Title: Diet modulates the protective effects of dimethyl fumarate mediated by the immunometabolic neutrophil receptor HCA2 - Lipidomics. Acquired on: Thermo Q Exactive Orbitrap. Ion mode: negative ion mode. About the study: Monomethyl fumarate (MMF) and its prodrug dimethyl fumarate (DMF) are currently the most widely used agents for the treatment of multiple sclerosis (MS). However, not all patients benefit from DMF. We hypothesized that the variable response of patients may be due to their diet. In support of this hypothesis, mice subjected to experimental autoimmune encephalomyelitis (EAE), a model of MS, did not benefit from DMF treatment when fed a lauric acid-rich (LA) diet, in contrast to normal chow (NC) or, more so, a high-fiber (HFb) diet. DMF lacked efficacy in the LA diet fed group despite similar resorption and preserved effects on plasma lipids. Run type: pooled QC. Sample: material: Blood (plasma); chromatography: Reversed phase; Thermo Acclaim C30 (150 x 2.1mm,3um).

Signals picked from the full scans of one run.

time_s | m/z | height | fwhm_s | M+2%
353 | 1342.751 | 2.5e5 | 8 | 23
353 | 657.500 | 7.1e4 | 9 | -
353 | 650.442 | 6.7e4 | 13 | -
353 | 590.421 | 5.3e4 | 12 | -
353 | 544.882 | 3.4e4 | 5 | -
355 | 717.521 | 1.2e5 | 10 | 10
355 | 1410.740 | 3.1e4 | 8 | -
358 | 971.629 | 6.1e4 | 8 | 20
358 | 969.614 | 2.8e4 | 10 | -
359 | 624.427 | 1.4e5 | 11 | -
359 | 564.405 | 1.1e5 | 11 | 7
360 | 720.485 | 3.5e4 | 14 | -
363 | 1368.767 | 4.5e4 | 10 | 36
363 | 770.501 | 2.9e4 | 11 | -
366 | 655.424 | 3.5e5 | 10 | 11
366 | 602.448 | 1.2e5 | 11 | -
366 | 1243.747 | 7.5e4 | 10 | 53
366 | 1205.755 | 7.4e4 | 11 | 39
367 | 640.370 | 1.3e5 | 7 | 7
367 | 1270.765 | 9.5e4 | 8 | 41
367 | 1253.775 | 9.2e4 | 8 | 41
367 | 536.389 | 3.3e4 | 14 | -
369 | 560.437 | 1.9e5 | 8 | 6
369 | 590.448 | 7.6e4 | 10 | -
369 | 336.859 | 4.3e4 | 10 | -
369 | 632.782 | 2.8e4 | 10 | -
370 | 842.558 | 3.8e4 | 13 | -
372 | 780.548 | 1.1e5 | 8 | 15
373 | 746.501 | 1.2e5 | 13 | 13
373 | 686.479 | 3.2e4 | 13 | -
373 | 693.521 | 2.7e4 | 10 | -
377 | 579.392 | 6.1e4 | 8 | -
377 | 705.521 | 5.4e4 | 8 | -
377 | 753.458 | 3.7e4 | 10 | -
377 | 645.500 | 3.2e4 | 10 | -
379 | 604.464 | 2.8e5 | 10 | 6
379 | 1004.191 | 9.3e4 | 8 | 41
379 | 1339.708 | 3.0e4 | 7 | -
380 | 1135.712 | 7.1e4 | 10 | 30
380 | 817.506 | 2.9e4 | 19 | -
380 | 977.173 | 2.9e4 | 8 | 64
383 | 750.538 | 1.4e5 | 10 | 14
384 | 704.534 | 1.2e5 | 10 | 10
384 | 1534.850 | 7.6e4 | 9 | 38
384 | 607.423 | 4.9e4 | 8 | -
384 | 779.474 | 3.5e4 | 15 | -
385 | 1119.717 | 1.3e5 | 9 | 31
385 | 877.218 | 4.1e4 | 8 | 64
385 | 976.136 | 3.5e4 | 8 | 99
387 | 1234.743 | 1.0e5 | 9 | 39
387 | 1356.766 | 8.9e4 | 11 | 40
387 | 1133.696 | 4.4e4 | 9 | -
387 | 911.464 | 3.0e4 | 8 | -
389 | 616.463 | 1.0e5 | 12 | -
389 | 735.532 | 5.1e4 | 11 | -
389 | 555.464 | 5.0e4 | 14 | -
391 | 829.490 | 6.4e4 | 10 | -
391 | 854.500 | 6.1e4 | 8 | -
391 | 792.862 | 3.2e4 | 72 | -
392 | 1388.795 | 4.2e4 | 8 | 46
392 | 793.505 | 3.0e4 | 19 | -
393 | 642.440 | 3.7e4 | 8 | -
398 | 336.859 | 6.1e4 | 6 | -
398 | 632.782 | 2.7e4 | 15 | -
399 | 872.548 | 3.4e4 | 15 | 24
399 | 688.538 | 3.3e4 | 8 | -
401 | 805.490 | 3.5e4 | 10 | -
401 | 638.442 | 3.1e4 | 11 | -
401 | 701.526 | 2.8e4 | 11 | -
402 | 761.547 | 9.3e4 | 11 | 11
402 | 1189.760 | 3.9e4 | 8 | -
402 | 1470.814 | 3.1e4 | 10 | -
403 | 618.479 | 2.9e5 | 10 | 8
405 | 1305.756 | 6.7e4 | 10 | 24
405 | 1259.748 | 2.7e4 | 8 | -
409 | 831.504 | 7.8e4 | 13 | -
409 | 922.564 | 4.5e4 | 11 | 21
410 | 830.500 | 9.1e4 | 13 | -
413 | 621.438 | 1.3e5 | 10 | 9
413 | 611.409 | 2.9e4 | 8 | -
414 | 868.515 | 2.9e4 | 11 | -
416 | 788.525 | 1.4e5 | 24 | -
416 | 991.485 | 1.1e5 | 13 | -
416 | 446.377 | 6.4e4 | 9 | -
416 | 772.515 | 3.8e4 | 21 | -
416 | 1532.833 | 3.5e4 | 11 | -
416 | 1069.430 | 2.7e4 | 7 | -
417 | 604.462 | 7.1e4 | 11 | -
419 | 822.530 | 3.5e5 | 13 | -
419 | 818.499 | 5.6e4 | 15 | -
419 | 686.521 | 4.9e4 | 9 | -
419 | 1195.448 | 4.8e4 | 12 | -
420 | 787.523 | 2.6e5 | 12 | -
420 | 855.509 | 2.1e5 | 13 | -
420 | 923.498 | 1.4e5 | 12 | -
420 | 1516.837 | 1.3e5 | 11 | 31
420 | 1059.473 | 9.2e4 | 12 | -
420 | 1127.459 | 8.1e4 | 12 | -
420 | 762.508 | 5.2e4 | 11 | -
420 | 816.541 | 5.2e4 | 17 | -
420 | 890.518 | 4.9e4 | 13 | -
420 | 1472.826 | 4.8e4 | 7 | -
420 | 1331.422 | 4.2e4 | 10 | -
420 | 1263.435 | 3.6e4 | 11 | -
420 | 646.858 | 3.1e4 | 31 | -
422 | 832.539 | 2.5e5 | 9 | 18
422 | 968.514 | 9.3e4 | 8 | -
422 | 900.526 | 8.4e4 | 12 | -
422 | 1036.500 | 5.6e4 | 9 | -
422 | 958.504 | 5.3e4 | 12 | -
422 | 806.497 | 5.1e4 | 9 | -
422 | 666.842 | 4.6e4 | 85 | -
422 | 582.881 | 3.1e4 | 9 | -
423 | 937.582 | 7.9e4 | 9 | -
423 | 1355.678 | 5.4e4 | 9 | -
423 | 1305.764 | 5.2e4 | 9 | -
423 | 1096.494 | 4.8e4 | 12 | -
423 | 789.528 | 4.4e4 | 27 | -
423 | 1172.477 | 3.7e4 | 8 | -
425 | 1506.753 | 3.5e5 | 9 | 34
425 | 1227.747 | 2.8e5 | 9 | 57
425 | 857.519 | 2.3e5 | 11 | 19
425 | 1574.740 | 1.3e5 | 10 | -
425 | 1237.774 | 1.1e5 | 9 | -
425 | 961.606 | 1.0e5 | 9 | -
425 | 858.473 | 8.3e4 | 12 | -
425 | 1034.536 | 7.4e4 | 13 | -
425 | 625.415 | 7.2e4 | 9 | -
425 | 1207.765 | 4.1e4 | 12 | -
425 | 1321.711 | 4.1e4 | 10 | -
425 | 983.588 | 3.9e4 | 10 | -
425 | 1130.424 | 3.6e4 | 9 | -
425 | 316.948 | 3.1e4 | 71 | -
427 | 662.477 | 3.4e5 | 12 | 11
427 | 966.548 | 1.3e5 | 11 | -
427 | 790.486 | 1.3e5 | 12 | -
427 | 916.535 | 1.3e5 | 17 | -
427 | 749.546 | 1.2e5 | 11 | -
427 | 1102.523 | 9.2e4 | 8 | -
427 | 984.520 | 9.0e4 | 17 | -
427 | 994.447 | 7.8e4 | 10 | -
427 | 926.461 | 7.2e4 | 14 | -
427 | 1052.508 | 6.6e4 | 17 | -
427 | 1120.497 | 6.2e4 | 15 | -
427 | 1353.673 | 6.2e4 | 7 | -
427 | 838.540 | 4.9e4 | 10 | -
427 | 1188.481 | 4.6e4 | 14 | -
427 | 689.524 | 4.4e4 | 9 | -
427 | 1187.739 | 4.3e4 | 9 | -
427 | 768.482 | 4.1e4 | 11 | -
427 | 1170.511 | 4.0e4 | 9 | -
427 | 925.506 | 3.8e4 | 9 | -
427 | 481.426 | 2.8e4 | 36 | -
429 | 618.477 | 1.7e5 | 9 | -
429 | 949.513 | 1.6e5 | 14 | 17
429 | 981.453 | 4.0e4 | 21 | -
429 | 1154.478 | 3.9e4 | 11 | -
429 | 759.567 | 2.9e4 | 9 | -
429 | 1291.695 | 2.9e4 | 14 | -
431 | 813.539 | 3.7e5 | 14 | -
431 | 918.548 | 1.6e5 | 11 | 16
431 | 336.859 | 8.4e4 | 12 | -
431 | 476.776 | 5.9e4 | 9 | -
431 | 540.821 | 5.3e4 | 14 | -
431 | 891.481 | 4.9e4 | 10 | -
431 | 959.470 | 4.7e4 | 9 | -
431 | 913.465 | 4.6e4 | 11 | -
431 | 554.836 | 3.7e4 | 13 | -
431 | 735.522 | 3.0e4 | 13 | -
431 | 1095.445 | 2.7e4 | 10 | -
433 | 881.525 | 2.6e5 | 14 | 17
433 | 688.493 | 1.5e5 | 17 | 12
433 | 1017.501 | 1.5e5 | 14 | -
433 | 326.830 | 3.6e4 | 10 | -
433 | 608.809 | 3.4e4 | 36 | -
434 | 1167.701 | 1.8e5 | 10 | 23
434 | 844.514 | 1.4e5 | 12 | 15
434 | 1474.828 | 1.3e5 | 11 | 39
434 | 1085.488 | 1.2e5 | 13 | -
434 | 1153.474 | 7.4e4 | 11 | -
434 | 884.489 | 5.7e4 | 14 | -
434 | 816.503 | 5.4e4 | 18 | -
434 | 1221.462 | 5.2e4 | 19 | -
434 | 1289.451 | 4.3e4 | 14 | -
434 | 1473.831 | 3.9e4 | 8 | -
434 | 1235.689 | 3.6e4 | 10 | -
434 | 1020.466 | 2.8e4 | 9 | -
434 | 1357.435 | 2.8e4 | 30 | -
436 | 794.499 | 1.8e5 | 10 | 18
436 | 1542.816 | 4.1e4 | 10 | -
436 | 645.511 | 4.1e4 | 8 | -
436 | 862.487 | 2.8e4 | 9 | -
437 | 738.509 | 1.9e5 | 13 | -
437 | 1151.707 | 9.7e4 | 10 | -
437 | 1081.702 | 5.3e4 | 9 | -
437 | 869.524 | 2.7e4 | 12 | -
439 | 1287.745 | 5.0e4 | 10 | -
439 | 1127.708 | 4.9e4 | 10 | 35
439 | 1012.448 | 2.9e4 | 9 | -
440 | 866.517 | 1.3e5 | 15 | 17
